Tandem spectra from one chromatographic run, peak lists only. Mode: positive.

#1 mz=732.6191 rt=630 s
peak 95.093 / 111
peak 112.065 / 107
peak 135.127 / 96
peak 207.126 / 77
peak 207.154 / 79
peak 237.093 / 75
peak 239.265 / 74
peak 278.113 / 75
peak 288.944 / 73
peak 322.331 / 72
peak 361.167 / 79
peak 381.319 / 80
peak 403.104 / 89
peak 419.164 / 73
peak 427.167 / 75
peak 502.231 / 73
peak 589.567 / 354
peak 590.573 / 192
peak 591.513 / 84
peak 591.587 / 999
peak 592.586 / 455
peak 593.588 / 100

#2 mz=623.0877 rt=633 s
peak 269.959 / 50
peak 289.968 / 59
peak 291.962 / 52
peak 331.983 / 132
peak 351.987 / 72
peak 353.985 / 55
peak 373.998 / 53
peak 392.005 / 41
peak 394.005 / 178
peak 414.016 / 134
peak 416.007 / 161
peak 456.027 / 203
peak 458.022 / 68
peak 476.034 / 214
peak 478.028 / 328
peak 479.031 / 44
peak 540.052 / 937
peak 541.053 / 107
peak 558.063 / 330
peak 559.065 / 49
peak 621.470 / 126
peak 623.085 / 999

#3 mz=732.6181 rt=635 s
peak 113.070 / 50
peak 116.080 / 104
peak 149.145 / 47
peak 165.174 / 60
peak 221.249 / 48
peak 223.126 / 44
peak 265.272 / 113
peak 312.095 / 49
peak 318.143 / 49
peak 322.337 / 113
peak 328.104 / 48
peak 353.332 / 107
peak 361.158 / 57
peak 437.232 / 203
peak 491.238 / 48
peak 589.568 / 127
peak 590.566 / 121
peak 591.588 / 999
peak 592.590 / 195
peak 593.578 / 79
peak 633.321 / 45
peak 679.139 / 49

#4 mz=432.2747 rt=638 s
peak 105.081 / 48
peak 107.094 / 366
peak 109.111 / 51
peak 111.049 / 112
peak 119.096 / 999
peak 122.049 / 59
peak 129.065 / 62
peak 133.074 / 59
peak 135.092 / 596
peak 136.097 / 83
peak 144.092 / 55
peak 145.114 / 48
peak 161.073 / 51
peak 173.129 / 53
peak 186.147 / 48
peak 249.184 / 102
peak 255.181 / 48
peak 287.219 / 58
peak 347.188 / 48
peak 369.439 / 52
peak 387.231 / 110
peak 429.330 / 50

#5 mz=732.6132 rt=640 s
peak 95.092 / 127
peak 98.989 / 64
peak 137.142 / 63
peak 156.039 / 47
peak 165.111 / 46
peak 219.228 / 49
peak 254.136 / 53
peak 265.273 / 48
peak 314.301 / 74
peak 322.334 / 56
peak 327.146 / 78
peak 338.130 / 48
peak 353.326 / 56
peak 355.132 / 77
peak 403.063 / 46
peak 437.231 / 131
peak 589.571 / 242
peak 590.567 / 102
peak 591.587 / 999
peak 592.589 / 602
peak 593.592 / 72
peak 729.467 / 61

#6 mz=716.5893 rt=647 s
peak 121.120 / 94
peak 122.124 / 76
peak 135.138 / 78
peak 149.151 / 113
peak 223.096 / 79
peak 224.096 / 80
peak 230.118 / 71
peak 265.144 / 85
peak 265.290 / 192
peak 311.300 / 84
peak 315.188 / 230
peak 369.306 / 89
peak 401.301 / 78
peak 403.125 / 188
peak 405.115 / 78
peak 414.175 / 69
peak 575.590 / 999
peak 576.592 / 341
peak 577.602 / 464
peak 578.602 / 98
peak 673.379 / 74
peak 713.579 / 79

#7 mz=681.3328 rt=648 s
peak 132.124 / 241
peak 158.039 / 271
peak 197.113 / 210
peak 253.217 / 204
peak 256.162 / 214
peak 270.279 / 224
peak 272.313 / 204
peak 301.164 / 296
peak 315.182 / 524
peak 321.288 / 333
peak 341.091 / 214
peak 351.256 / 206
peak 361.224 / 201
peak 509.398 / 251
peak 535.461 / 208
peak 545.358 / 411
peak 591.366 / 999
peak 592.360 / 631
peak 623.124 / 269
peak 635.364 / 423
peak 678.547 / 415
peak 679.563 / 721

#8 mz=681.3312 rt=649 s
peak 109.043 / 252
peak 169.105 / 241
peak 176.940 / 296
peak 180.114 / 225
peak 194.147 / 247
peak 255.149 / 305
peak 285.177 / 296
peak 286.315 / 227
peak 287.196 / 339
peak 301.158 / 286
peak 303.162 / 277
peak 303.287 / 252
peak 315.184 / 378
peak 369.285 / 247
peak 370.128 / 335
peak 386.110 / 227
peak 545.362 / 266
peak 591.372 / 724
peak 592.391 / 376
peak 635.373 / 415
peak 677.551 / 284
peak 679.568 / 999

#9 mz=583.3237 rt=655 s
peak 120.100 / 373
peak 126.108 / 464
peak 133.119 / 421
peak 146.080 / 426
peak 166.111 / 550
peak 178.132 / 397
peak 187.142 / 430
peak 221.071 / 502
peak 307.139 / 579
peak 307.217 / 387
peak 311.367 / 516
peak 323.193 / 435
peak 323.302 / 440
peak 337.280 / 636
peak 339.099 / 526
peak 343.258 / 526
peak 354.389 / 435
peak 389.092 / 588
peak 411.252 / 492
peak 474.933 / 378
peak 494.345 / 387
peak 558.093 / 999

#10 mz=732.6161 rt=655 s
peak 95.099 / 43
peak 111.128 / 31
peak 135.138 / 46
peak 137.154 / 32
peak 149.153 / 44
peak 229.118 / 33
peak 239.271 / 67
peak 261.289 / 36
peak 265.295 / 45
peak 294.317 / 50
peak 313.321 / 81
peak 322.364 / 69
peak 325.321 / 42
peak 337.281 / 34
peak 339.342 / 46
peak 353.358 / 34
peak 392.357 / 52
peak 589.610 / 287
peak 590.607 / 135
peak 591.622 / 999
peak 592.629 / 433
peak 593.633 / 65

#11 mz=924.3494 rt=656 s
peak 149.066 / 93
peak 167.078 / 114
peak 223.100 / 245
peak 239.132 / 86
peak 285.054 / 80
peak 297.125 / 121
peak 299.106 / 323
peak 300.105 / 82
peak 341.070 / 92
peak 355.123 / 999
peak 356.125 / 469
peak 357.117 / 229
peak 359.085 / 378
peak 360.084 / 240
peak 361.083 / 102
peak 371.154 / 532
peak 372.158 / 135
peak 373.148 / 165
peak 429.157 / 199
peak 430.150 / 214
peak 431.156 / 103
peak 445.184 / 164

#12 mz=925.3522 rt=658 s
peak 167.082 / 130
peak 223.099 / 182
peak 225.081 / 104
peak 285.053 / 167
peak 297.127 / 83
peak 299.110 / 412
peak 341.069 / 65
peak 355.122 / 999
peak 356.123 / 491
peak 357.118 / 180
peak 359.081 / 408
peak 360.084 / 181
peak 361.081 / 71
peak 371.159 / 570
peak 372.159 / 169
peak 373.155 / 154
peak 374.140 / 116
peak 429.153 / 295
peak 430.154 / 229
peak 431.145 / 84
peak 445.184 / 165
peak 446.185 / 83

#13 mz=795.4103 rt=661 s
peak 137.072 / 837
peak 142.959 / 679
peak 207.124 / 790
peak 227.120 / 581
peak 246.214 / 598
peak 297.102 / 714
peak 307.156 / 720
peak 322.177 / 592
peak 349.167 / 604
peak 357.289 / 604
peak 374.296 / 703
peak 379.213 / 586
peak 397.167 / 552
peak 403.107 / 999
peak 410.389 / 592
peak 411.142 / 610
peak 458.197 / 575
peak 469.271 / 586
peak 509.206 / 557
peak 580.399 / 622
peak 659.429 / 703
peak 705.457 / 807

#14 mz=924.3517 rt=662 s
peak 223.096 / 281
peak 285.053 / 171
peak 297.130 / 92
peak 299.104 / 428
peak 300.108 / 56
peak 301.108 / 74
peak 303.064 / 72
peak 341.068 / 127
peak 355.123 / 999
peak 356.125 / 285
peak 357.118 / 220
peak 359.080 / 376
peak 360.077 / 138
peak 361.084 / 80
peak 371.157 / 293
peak 372.157 / 145
peak 373.136 / 190
peak 429.153 / 326
peak 430.149 / 115
peak 431.145 / 112
peak 445.186 / 124
peak 446.191 / 61

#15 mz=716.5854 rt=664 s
peak 95.101 / 52
peak 107.064 / 66
peak 118.106 / 67
peak 120.985 / 52
peak 121.122 / 63
peak 125.153 / 73
peak 135.139 / 70
peak 239.280 / 60
peak 265.290 / 122
peak 271.108 / 67
peak 282.131 / 64
peak 308.347 / 88
peak 311.304 / 77
peak 325.331 / 53
peak 339.339 / 93
peak 357.067 / 55
peak 403.120 / 64
peak 403.297 / 65
peak 575.588 / 999
peak 576.601 / 244
peak 577.604 / 703
peak 578.611 / 216

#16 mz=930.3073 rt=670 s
peak 167.076 / 257
peak 225.086 / 325
peak 299.114 / 526
peak 300.114 / 300
peak 301.111 / 244
peak 344.068 / 238
peak 355.121 / 999
peak 356.125 / 798
peak 357.123 / 941
peak 358.123 / 389
peak 359.079 / 534
peak 360.088 / 255
peak 361.087 / 232
peak 371.156 / 521
peak 373.148 / 557
peak 375.157 / 252
peak 376.152 / 260
peak 429.149 / 294
peak 430.160 / 239
peak 431.148 / 399
peak 445.182 / 229
peak 447.174 / 380

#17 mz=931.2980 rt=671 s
peak 223.095 / 229
peak 286.055 / 127
peak 299.110 / 310
peak 300.119 / 127
peak 301.102 / 116
peak 303.057 / 109
peak 344.068 / 127
peak 355.122 / 228
peak 356.120 / 116
peak 357.124 / 417
peak 358.121 / 202
peak 359.125 / 127
peak 360.082 / 128
peak 362.081 / 167
peak 371.158 / 153
peak 372.160 / 204
peak 373.149 / 115
peak 429.144 / 166
peak 431.163 / 112
peak 432.158 / 202
peak 546.407 / 121
peak 929.364 / 999

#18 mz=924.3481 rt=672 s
peak 167.079 / 109
peak 223.097 / 222
peak 225.076 / 55
peak 239.127 / 122
peak 281.096 / 56
peak 285.052 / 116
peak 299.106 / 319
peak 300.107 / 99
peak 303.067 / 91
peak 341.068 / 67
peak 355.125 / 999
peak 356.124 / 350
peak 357.123 / 185
peak 359.082 / 388
peak 360.083 / 131
peak 361.082 / 62
peak 371.158 / 426
peak 372.156 / 85
peak 373.143 / 178
peak 429.152 / 321
peak 430.150 / 122
peak 445.184 / 136

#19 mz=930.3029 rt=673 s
peak 167.082 / 277
peak 223.099 / 243
peak 239.128 / 122
peak 285.058 / 118
peak 298.117 / 204
peak 299.110 / 394
peak 300.108 / 248
peak 301.099 / 203
peak 355.121 / 999
peak 356.123 / 697
peak 357.121 / 919
peak 358.119 / 437
peak 359.081 / 334
peak 360.088 / 240
peak 361.077 / 381
peak 362.083 / 324
peak 371.159 / 302
peak 372.152 / 139
peak 373.153 / 410
peak 374.148 / 202
peak 431.153 / 362
peak 432.145 / 162

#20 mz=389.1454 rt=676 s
peak 118.104 / 62
peak 129.093 / 73
peak 149.066 / 58
peak 167.081 / 115
peak 187.174 / 60
peak 207.064 / 183
peak 223.098 / 370
peak 224.095 / 71
peak 225.076 / 999
peak 226.079 / 231
peak 227.071 / 215
peak 228.053 / 112
peak 245.069 / 56
peak 265.053 / 67
peak 281.093 / 112
peak 283.077 / 96
peak 285.056 / 97
peak 299.110 / 587
peak 301.103 / 113
peak 335.367 / 54
peak 369.444 / 248
peak 387.295 / 57

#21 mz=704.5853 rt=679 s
peak 111.133 / 89
peak 195.128 / 76
peak 237.036 / 128
peak 237.190 / 129
peak 237.247 / 75
peak 239.270 / 175
peak 249.994 / 73
peak 301.159 / 108
peak 313.319 / 97
peak 325.315 / 72
peak 335.166 / 64
peak 335.276 / 107
peak 336.269 / 83
peak 337.154 / 93
peak 337.276 / 185
peak 392.358 / 124
peak 403.129 / 79
peak 405.267 / 66
peak 443.161 / 71
peak 563.585 / 999
peak 564.590 / 388
peak 565.589 / 194

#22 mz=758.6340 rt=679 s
peak 97.115 / 59
peak 98.120 / 49
peak 120.986 / 59
peak 121.119 / 55
peak 149.156 / 48
peak 164.030 / 83
peak 174.144 / 52
peak 184.102 / 56
peak 265.292 / 59
peak 322.353 / 64
peak 337.288 / 64
peak 353.344 / 52
peak 390.424 / 213
peak 391.426 / 70
peak 392.373 / 95
peak 403.119 / 62
peak 445.323 / 50
peak 591.627 / 60
peak 592.624 / 67
peak 617.639 / 999
peak 618.644 / 368
peak 619.658 / 132

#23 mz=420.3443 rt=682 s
peak 95.090 / 645
peak 121.080 / 723
peak 135.104 / 624
peak 147.004 / 581
peak 151.120 / 695
peak 170.101 / 701
peak 171.090 / 822
peak 184.092 / 999
peak 195.109 / 843
peak 214.065 / 546
peak 229.120 / 602
peak 240.195 / 638
peak 244.248 / 588
peak 251.130 / 574
peak 319.189 / 588
peak 333.177 / 985
peak 339.281 / 681
peak 346.215 / 673
peak 381.341 / 645
peak 382.344 / 879
peak 388.346 / 609
peak 404.272 / 978

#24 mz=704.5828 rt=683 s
peak 109.116 / 65
peak 123.138 / 55
peak 125.040 / 60
peak 177.189 / 52
peak 193.115 / 57
peak 228.259 / 59
peak 239.269 / 109
peak 294.220 / 60
peak 335.270 / 83
peak 337.283 / 64
peak 338.164 / 59
peak 356.122 / 73
peak 370.236 / 60
peak 390.355 / 56
peak 391.337 / 148
peak 403.110 / 59
peak 477.393 / 55
peak 539.328 / 54
peak 563.586 / 999
peak 564.598 / 470
peak 565.580 / 67
peak 565.631 / 58

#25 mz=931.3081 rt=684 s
peak 167.081 / 197
peak 225.073 / 180
peak 225.098 / 120
peak 282.091 / 128
peak 299.106 / 175
peak 300.105 / 188
peak 301.104 / 176
peak 355.120 / 415
peak 356.121 / 291
peak 357.119 / 424
peak 358.122 / 274
peak 359.080 / 142
peak 360.127 / 101
peak 361.082 / 214
peak 371.150 / 172
peak 372.152 / 124
peak 373.148 / 210
peak 375.146 / 142
peak 431.153 / 169
peak 432.153 / 156
peak 433.151 / 129
peak 929.363 / 999

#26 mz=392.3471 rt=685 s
peak 97.113 / 102
peak 120.929 / 128
peak 156.164 / 100
peak 161.151 / 111
peak 173.072 / 117
peak 173.165 / 100
peak 177.149 / 103
peak 200.119 / 117
peak 220.049 / 105
peak 245.137 / 125
peak 250.214 / 847
peak 251.226 / 140
peak 257.134 / 118
peak 264.233 / 369
peak 265.241 / 101
peak 285.185 / 114
peak 305.179 / 132
peak 318.269 / 106
peak 350.247 / 115
peak 374.351 / 130
peak 390.308 / 102
peak 390.353 / 999

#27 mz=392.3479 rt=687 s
peak 95.063 / 161
peak 95.102 / 193
peak 109.078 / 179
peak 110.075 / 161
peak 130.066 / 141
peak 149.051 / 235
peak 151.137 / 177
peak 172.068 / 157
peak 181.079 / 146
peak 195.132 / 146
peak 209.086 / 158
peak 225.280 / 142
peak 228.082 / 207
peak 236.194 / 659
peak 250.212 / 495
peak 260.103 / 158
peak 264.232 / 999
peak 283.241 / 152
peak 295.259 / 160
peak 321.222 / 160
peak 375.336 / 144
peak 390.356 / 612

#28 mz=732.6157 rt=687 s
peak 95.099 / 48
peak 97.120 / 45
peak 109.114 / 26
peak 111.124 / 26
peak 123.136 / 40
peak 125.151 / 23
peak 135.132 / 22
peak 149.153 / 28
peak 239.270 / 84
peak 265.286 / 24
peak 279.308 / 49
peak 282.323 / 27
peak 313.318 / 51
peak 322.355 / 58
peak 368.442 / 220
peak 369.450 / 45
peak 392.373 / 48
peak 589.601 / 302
peak 590.613 / 128
peak 591.621 / 999
peak 592.625 / 422
peak 593.632 / 104

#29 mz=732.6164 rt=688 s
peak 95.098 / 46
peak 97.116 / 34
peak 121.119 / 39
peak 123.135 / 25
peak 239.272 / 88
peak 261.292 / 27
peak 265.295 / 29
peak 279.311 / 27
peak 313.311 / 31
peak 322.362 / 50
peak 323.357 / 29
peak 353.360 / 25
peak 354.358 / 34
peak 368.443 / 257
peak 369.448 / 34
peak 394.388 / 33
peak 589.606 / 254
peak 590.609 / 89
peak 591.620 / 999
peak 592.630 / 408
peak 593.628 / 67
peak 594.640 / 24

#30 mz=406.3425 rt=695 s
peak 95.100 / 154
peak 107.102 / 57
peak 109.116 / 52
peak 123.132 / 78
peak 135.138 / 61
peak 137.028 / 64
peak 141.151 / 74
peak 152.129 / 63
peak 153.025 / 67
peak 155.049 / 54
peak 171.036 / 280
peak 172.040 / 77
peak 179.176 / 51
peak 196.203 / 93
peak 209.184 / 91
peak 217.230 / 54
peak 318.329 / 79
peak 335.346 / 89
peak 348.225 / 53
peak 362.213 / 81
peak 368.444 / 999
peak 369.455 / 80

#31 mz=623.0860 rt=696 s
peak 269.973 / 63
peak 289.989 / 83
peak 290.971 / 66
peak 311.994 / 54
peak 332.002 / 112
peak 334.000 / 71
peak 352.013 / 70
peak 352.994 / 70
peak 354.006 / 74
peak 392.035 / 48
peak 394.027 / 252
peak 396.023 / 68
peak 414.036 / 159
peak 415.027 / 51
peak 416.034 / 133
peak 456.054 / 274
peak 458.052 / 64
peak 476.064 / 266
peak 478.060 / 398
peak 540.085 / 999
peak 541.085 / 136
peak 558.101 / 368

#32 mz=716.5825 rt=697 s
peak 97.038 / 45
peak 121.118 / 109
peak 123.137 / 59
peak 135.135 / 44
peak 219.244 / 98
peak 237.256 / 123
peak 280.299 / 47
peak 289.219 / 48
peak 308.342 / 47
peak 321.325 / 64
peak 334.157 / 42
peak 339.335 / 46
peak 340.349 / 58
peak 348.339 / 53
peak 385.342 / 50
peak 392.378 / 56
peak 394.386 / 92
peak 575.587 / 999
peak 576.590 / 387
peak 577.599 / 557
peak 578.613 / 157
peak 579.611 / 81

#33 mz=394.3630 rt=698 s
peak 120.063 / 83
peak 123.132 / 94
peak 148.067 / 103
peak 167.130 / 153
peak 180.205 / 89
peak 186.084 / 124
peak 193.115 / 104
peak 197.226 / 98
peak 198.216 / 100
peak 207.153 / 104
peak 225.245 / 85
peak 236.203 / 100
peak 247.054 / 138
peak 271.176 / 99
peak 277.150 / 104
peak 279.142 / 90
peak 335.243 / 85
peak 347.274 / 101
peak 351.250 / 112
peak 365.215 / 93
peak 391.384 / 90
peak 392.369 / 999

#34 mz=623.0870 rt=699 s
peak 126.010 / 41
peak 205.007 / 39
peak 289.984 / 62
peak 290.968 / 48
peak 332.004 / 90
peak 352.010 / 57
peak 394.033 / 162
peak 412.041 / 44
peak 414.037 / 126
peak 416.037 / 120
peak 456.055 / 156
peak 476.062 / 194
peak 478.061 / 347
peak 479.054 / 50
peak 540.085 / 999
peak 541.088 / 91
peak 558.096 / 320

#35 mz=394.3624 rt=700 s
peak 95.086 / 221
peak 99.058 / 194
peak 121.118 / 184
peak 124.931 / 273
peak 147.077 / 180
peak 149.149 / 159
peak 179.208 / 176
peak 180.876 / 182
peak 184.100 / 161
peak 209.127 / 165
peak 215.014 / 166
peak 224.157 / 178
peak 233.154 / 168
peak 234.147 / 221
peak 291.174 / 192
peak 291.215 / 323
peak 303.307 / 174
peak 336.233 / 294
peak 336.277 / 286
peak 351.236 / 242
peak 375.253 / 168
peak 392.374 / 999

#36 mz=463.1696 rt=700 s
peak 167.078 / 73
peak 207.058 / 70
peak 208.064 / 71
peak 209.158 / 197
peak 210.161 / 82
peak 211.054 / 91
peak 223.096 / 507
peak 224.095 / 70
peak 225.076 / 681
peak 226.077 / 182
peak 226.188 / 115
peak 227.059 / 179
peak 227.188 / 60
peak 228.051 / 66
peak 267.033 / 75
peak 281.092 / 203
peak 282.092 / 67
peak 285.051 / 112
peak 299.106 / 999
peak 300.104 / 189
peak 301.101 / 76
peak 355.119 / 83

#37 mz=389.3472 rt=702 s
peak 97.117 / 427
peak 100.088 / 572
peak 107.103 / 818
peak 108.070 / 590
peak 115.072 / 418
peak 120.926 / 483
peak 149.048 / 576
peak 157.148 / 469
peak 178.096 / 427
peak 194.099 / 469
peak 200.124 / 465
peak 201.090 / 469
peak 223.096 / 427
peak 242.112 / 409
peak 250.210 / 483
peak 262.116 / 544
peak 300.206 / 414
peak 352.341 / 595
peak 353.363 / 456
peak 369.453 / 553
peak 370.131 / 999
peak 387.302 / 581

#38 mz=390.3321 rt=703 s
peak 114.071 / 352
peak 120.927 / 981
peak 122.943 / 477
peak 132.028 / 428
peak 132.082 / 838
peak 149.049 / 446
peak 184.103 / 464
peak 193.179 / 388
peak 195.123 / 477
peak 200.105 / 441
peak 223.095 / 450
peak 225.073 / 999
peak 227.224 / 366
peak 229.101 / 410
peak 245.130 / 388
peak 256.294 / 397
peak 261.158 / 361
peak 283.832 / 357
peak 299.018 / 410
peak 331.316 / 490
peak 372.133 / 361
peak 388.142 / 361

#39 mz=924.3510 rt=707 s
peak 167.081 / 67
peak 223.097 / 248
peak 285.053 / 99
peak 297.129 / 99
peak 299.106 / 388
peak 300.107 / 146
peak 355.121 / 999
peak 356.122 / 276
peak 357.122 / 166
peak 359.084 / 367
peak 360.083 / 121
peak 361.085 / 72
peak 371.155 / 453
peak 372.158 / 90
peak 373.139 / 141
peak 390.354 / 83
peak 415.101 / 84
peak 429.149 / 500
peak 430.150 / 161
peak 445.184 / 167
peak 446.194 / 70
peak 503.173 / 65

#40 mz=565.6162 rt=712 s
peak 107.104 / 45
peak 280.308 / 46
peak 281.336 / 155
peak 282.322 / 999
peak 283.322 / 185
peak 284.339 / 74
peak 299.350 / 194
peak 300.354 / 86
peak 305.291 / 47
peak 309.377 / 125
peak 310.317 / 47
peak 310.357 / 921
peak 311.359 / 213
peak 312.361 / 45
peak 327.381 / 233
peak 328.386 / 86
peak 330.385 / 59
peak 383.332 / 44
peak 519.326 / 52
peak 562.481 / 57
peak 563.451 / 45
peak 563.489 / 65

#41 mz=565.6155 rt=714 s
peak 121.121 / 39
peak 149.155 / 40
peak 164.076 / 40
peak 194.127 / 40
peak 210.211 / 129
peak 223.086 / 38
peak 277.272 / 43
peak 280.305 / 78
peak 281.291 / 40
peak 281.338 / 203
peak 282.320 / 999
peak 283.324 / 209
peak 299.355 / 280
peak 309.377 / 115
peak 310.359 / 947
peak 311.363 / 211
peak 312.369 / 50
peak 327.388 / 243
peak 393.358 / 42
peak 439.244 / 40
peak 477.280 / 66
peak 563.494 / 39

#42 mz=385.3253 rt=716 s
peak 100.089 / 125
peak 125.112 / 110
peak 133.048 / 158
peak 134.094 / 127
peak 137.133 / 143
peak 159.147 / 171
peak 161.157 / 132
peak 168.127 / 129
peak 200.061 / 132
peak 205.160 / 150
peak 230.076 / 129
peak 238.168 / 114
peak 240.179 / 136
peak 276.106 / 118
peak 310.239 / 113
peak 330.222 / 117
peak 341.252 / 124
peak 368.445 / 999
peak 369.439 / 209
peak 371.107 / 121
peak 383.338 / 216
peak 383.375 / 125

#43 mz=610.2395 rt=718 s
peak 149.064 / 110
peak 167.078 / 342
peak 221.116 / 129
peak 225.085 / 93
peak 239.129 / 587
peak 240.129 / 99
peak 267.037 / 106
peak 281.091 / 114
peak 285.050 / 461
peak 299.104 / 401
peak 300.103 / 160
peak 301.099 / 82
peak 303.065 / 109
peak 311.306 / 86
peak 339.338 / 121
peak 355.122 / 999
peak 356.121 / 345
peak 357.120 / 254
peak 373.138 / 98
peak 415.097 / 160
peak 419.055 / 191
peak 575.587 / 87

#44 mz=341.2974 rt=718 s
peak 98.079 / 655
peak 138.151 / 577
peak 142.126 / 519
peak 147.140 / 590
peak 170.109 / 532
peak 173.114 / 473
peak 179.087 / 434
peak 199.027 / 603
peak 209.102 / 701
peak 210.064 / 538
peak 223.142 / 500
peak 232.203 / 506
peak 251.171 / 487
peak 267.162 / 434
peak 279.194 / 500
peak 280.312 / 565
peak 291.291 / 448
peak 294.223 / 487
peak 294.277 / 999
peak 298.206 / 590
peak 326.344 / 448
peak 339.333 / 526

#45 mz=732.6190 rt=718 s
peak 95.099 / 95
peak 97.080 / 29
peak 97.122 / 45
peak 98.082 / 34
peak 98.122 / 40
peak 135.136 / 65
peak 149.162 / 31
peak 239.264 / 111
peak 279.310 / 43
peak 313.325 / 36
peak 314.319 / 34
peak 322.358 / 61
peak 343.245 / 31
peak 353.356 / 39
peak 368.441 / 46
peak 589.600 / 126
peak 590.613 / 113
peak 591.621 / 999
peak 592.631 / 433
peak 593.626 / 107
peak 615.585 / 31
peak 730.729 / 29

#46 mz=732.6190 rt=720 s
peak 95.101 / 66
peak 96.106 / 41
peak 123.134 / 38
peak 125.151 / 44
peak 135.141 / 66
peak 137.152 / 57
peak 151.167 / 48
peak 179.096 / 38
peak 205.139 / 42
peak 239.273 / 69
peak 279.310 / 78
peak 313.324 / 60
peak 322.358 / 90
peak 406.388 / 130
peak 589.606 / 329
peak 590.607 / 205
peak 591.628 / 999
peak 592.631 / 503
peak 593.650 / 80
peak 615.588 / 79
peak 729.609 / 38
peak 730.739 / 59

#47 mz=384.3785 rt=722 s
peak 95.099 / 128
peak 107.103 / 107
peak 109.117 / 163
peak 123.133 / 120
peak 133.119 / 127
peak 153.139 / 90
peak 161.159 / 161
peak 173.159 / 101
peak 175.172 / 174
peak 179.175 / 103
peak 180.194 / 107
peak 195.207 / 98
peak 196.194 / 214
peak 210.216 / 92
peak 211.202 / 147
peak 228.232 / 999
peak 242.249 / 440
peak 299.326 / 94
peak 317.332 / 169
peak 335.353 / 576
peak 336.349 / 134
peak 352.385 / 227

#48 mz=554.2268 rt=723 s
peak 207.072 / 71
peak 223.099 / 999
peak 224.100 / 195
peak 225.080 / 592
peak 226.082 / 162
peak 227.079 / 84
peak 267.046 / 97
peak 281.095 / 149
peak 283.095 / 63
peak 285.060 / 513
peak 286.052 / 101
peak 287.062 / 75
peak 299.112 / 807
peak 300.107 / 145
peak 301.110 / 115
peak 303.071 / 147
peak 355.126 / 883
peak 356.128 / 322
peak 357.121 / 221
peak 359.086 / 58
peak 371.162 / 125
peak 373.150 / 126

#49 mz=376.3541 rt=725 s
peak 105.046 / 83
peak 111.099 / 74
peak 131.088 / 94
peak 147.108 / 113
peak 149.075 / 77
peak 172.069 / 102
peak 174.120 / 101
peak 190.096 / 107
peak 200.143 / 83
peak 200.180 / 73
peak 208.168 / 99
peak 227.098 / 113
peak 250.171 / 87
peak 262.040 / 84
peak 263.246 / 74
peak 295.229 / 90
peak 303.109 / 87
peak 346.185 / 100
peak 373.351 / 101
peak 374.224 / 86
peak 374.286 / 77
peak 374.357 / 999

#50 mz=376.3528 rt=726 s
peak 115.093 / 62
peak 142.121 / 67
peak 149.083 / 133
peak 150.081 / 93
peak 163.181 / 82
peak 194.084 / 64
peak 194.124 / 92
peak 199.135 / 78
peak 295.062 / 87
peak 297.113 / 62
peak 303.219 / 63
peak 330.339 / 68
peak 335.289 / 73
peak 338.071 / 66
peak 374.354 / 999

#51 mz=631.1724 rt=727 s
peak 157.148 / 228
peak 219.138 / 322
peak 223.093 / 522
peak 224.096 / 261
peak 225.080 / 505
peak 226.086 / 244
peak 275.112 / 233
peak 285.050 / 317
peak 297.226 / 249
peak 299.108 / 999
peak 321.284 / 251
peak 326.220 / 226
peak 355.120 / 891
peak 356.126 / 280
peak 358.125 / 240
peak 371.145 / 540
peak 372.164 / 508
peak 374.192 / 308
peak 377.381 / 249
peak 497.327 / 247
peak 591.387 / 266
peak 628.486 / 242

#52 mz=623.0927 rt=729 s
peak 205.002 / 49
peak 269.975 / 54
peak 310.001 / 48
peak 311.999 / 65
peak 330.011 / 52
peak 332.007 / 121
peak 333.997 / 55
peak 352.012 / 78
peak 352.992 / 53
peak 354.022 / 54
peak 394.028 / 237
peak 412.042 / 48
peak 414.038 / 155
peak 416.040 / 162
peak 456.056 / 164
peak 476.062 / 226
peak 478.065 / 406
peak 479.067 / 77
peak 540.088 / 999
peak 541.095 / 163
peak 558.102 / 307
peak 620.544 / 92

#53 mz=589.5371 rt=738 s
peak 132.084 / 61
peak 139.089 / 60
peak 139.122 / 56
peak 142.949 / 69
peak 155.129 / 63
peak 207.137 / 66
peak 221.198 / 57
peak 250.227 / 189
peak 282.291 / 81
peak 285.063 / 131
peak 295.164 / 64
peak 343.181 / 77
peak 355.129 / 90
peak 375.363 / 88
peak 376.377 / 67
peak 404.246 / 64
peak 415.385 / 63
peak 475.375 / 102
peak 545.332 / 63
peak 558.101 / 57
peak 587.498 / 106
peak 587.641 / 999

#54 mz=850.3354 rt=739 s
peak 149.067 / 101
peak 167.077 / 136
peak 223.097 / 255
peak 225.079 / 141
peak 239.130 / 118
peak 285.059 / 109
peak 297.124 / 127
peak 299.105 / 422
peak 300.102 / 165
peak 341.064 / 135
peak 355.122 / 999
peak 356.126 / 231
peak 357.130 / 180
peak 359.083 / 381
peak 360.084 / 116
peak 371.157 / 419
peak 372.160 / 129
peak 373.136 / 99
peak 415.098 / 95
peak 429.157 / 204
peak 431.158 / 121
peak 445.184 / 136

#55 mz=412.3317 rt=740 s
peak 102.071 / 23
peak 124.052 / 26
peak 144.954 / 21
peak 207.065 / 21
peak 209.113 / 22
peak 213.148 / 37
peak 223.125 / 40
peak 275.110 / 24
peak 281.167 / 32
peak 281.195 / 21
peak 285.113 / 22
peak 351.256 / 37
peak 352.200 / 23
peak 366.370 / 20
peak 368.249 / 23
peak 368.317 / 29
peak 370.452 / 25
peak 374.370 / 38
peak 375.364 / 39
peak 376.313 / 22
peak 376.376 / 999
peak 377.380 / 234

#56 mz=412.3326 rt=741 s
peak 111.020 / 16
peak 157.105 / 16
peak 165.014 / 11
peak 210.210 / 12
peak 212.085 / 12
peak 223.999 / 13
peak 237.122 / 13
peak 274.130 / 12
peak 275.093 / 12
peak 324.242 / 15
peak 337.293 / 13
peak 354.211 / 12
peak 368.222 / 12
peak 369.422 / 11
peak 374.367 / 21
peak 374.982 / 14
peak 376.295 / 37
peak 376.374 / 999
peak 377.321 / 16
peak 377.377 / 230
peak 392.288 / 12
peak 410.280 / 15

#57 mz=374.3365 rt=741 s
peak 112.092 / 595
peak 125.080 / 760
peak 133.122 / 562
peak 140.102 / 768
peak 149.079 / 933
peak 209.032 / 768
peak 271.241 / 553
peak 273.143 / 611
peak 279.067 / 603
peak 283.182 / 677
peak 285.233 / 685
peak 306.065 / 619
peak 309.152 / 578
peak 312.233 / 611
peak 315.179 / 619
peak 319.188 / 578
peak 321.319 / 999
peak 331.213 / 751
peak 334.337 / 611
peak 348.229 / 793

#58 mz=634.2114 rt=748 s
peak 223.096 / 492
peak 224.100 / 603
peak 225.091 / 589
peak 226.101 / 389
peak 285.057 / 235
peak 287.051 / 301
peak 289.049 / 243
peak 300.105 / 278
peak 301.107 / 652
peak 302.102 / 350
peak 355.126 / 429
peak 356.128 / 746
peak 357.117 / 921
peak 358.124 / 999
peak 359.084 / 304
peak 359.117 / 322
peak 360.125 / 304
peak 361.084 / 321
peak 372.148 / 220
peak 376.341 / 242
peak 376.377 / 439
peak 432.142 / 254

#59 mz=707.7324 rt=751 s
peak 97.114 / 54
peak 111.130 / 54
peak 121.117 / 34
peak 125.152 / 53
peak 141.151 / 35
peak 157.143 / 41
peak 179.167 / 42
peak 207.202 / 36
peak 237.257 / 31
peak 291.341 / 41
peak 301.332 / 42
peak 309.360 / 116
peak 310.360 / 39
peak 319.346 / 159
peak 320.344 / 31
peak 337.359 / 162
peak 338.360 / 34
peak 354.388 / 999
peak 355.374 / 684
peak 356.374 / 141
peak 376.374 / 103
peak 377.378 / 55

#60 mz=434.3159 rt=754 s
peak 112.092 / 91
peak 121.118 / 32
peak 123.060 / 41
peak 135.133 / 41
peak 137.090 / 61
peak 153.146 / 35
peak 172.115 / 39
peak 211.166 / 34
peak 249.193 / 103
peak 250.194 / 35
peak 267.209 / 44
peak 267.307 / 35
peak 281.233 / 38
peak 292.178 / 42
peak 334.172 / 48
peak 376.374 / 999
peak 377.377 / 325
peak 390.217 / 32
peak 431.417 / 94
peak 432.317 / 37
peak 432.437 / 84
peak 434.314 / 56

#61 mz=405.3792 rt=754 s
peak 112.089 / 521
peak 133.105 / 999
peak 141.150 / 594
peak 151.115 / 466
peak 153.081 / 533
peak 161.158 / 533
peak 163.039 / 643
peak 168.122 / 472
peak 171.043 / 533
peak 193.041 / 521
peak 201.045 / 521
peak 229.099 / 472
peak 273.110 / 484
peak 277.221 / 631
peak 280.160 / 527
peak 290.043 / 490
peak 323.139 / 515
peak 370.368 / 460
peak 387.240 / 662
peak 387.320 / 527
peak 403.395 / 601
peak 403.428 / 490

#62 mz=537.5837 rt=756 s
peak 136.086 / 21
peak 166.139 / 17
peak 167.173 / 19
peak 181.102 / 27
peak 182.214 / 29
peak 183.122 / 19
peak 196.200 / 17
peak 247.170 / 20
peak 261.151 / 19
peak 281.333 / 125
peak 282.319 / 999
peak 283.320 / 194
peak 284.338 / 18
peak 299.346 / 134
peak 300.361 / 19
peak 310.362 / 21
peak 376.366 / 17
peak 377.362 / 17
peak 399.346 / 19
peak 461.333 / 19
peak 485.395 / 21
peak 534.413 / 21

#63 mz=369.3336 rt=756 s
peak 116.126 / 594
peak 145.120 / 810
peak 149.116 / 707
peak 153.076 / 603
peak 159.097 / 732
peak 165.050 / 827
peak 173.158 / 612
peak 188.006 / 629
peak 191.174 / 862
peak 199.100 / 663
peak 209.047 / 870
peak 223.146 / 887
peak 227.059 / 638
peak 229.036 / 638
peak 247.182 / 689
peak 249.142 / 793
peak 251.150 / 862
peak 255.071 / 999
peak 289.334 / 707
peak 304.253 / 663
peak 322.340 / 586
peak 335.281 / 620

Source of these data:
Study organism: Colostethus panamansis
Acquired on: maXis
Extract: ethyl acetate
Medium: R2A broth
Setting: dorsal skin
Project: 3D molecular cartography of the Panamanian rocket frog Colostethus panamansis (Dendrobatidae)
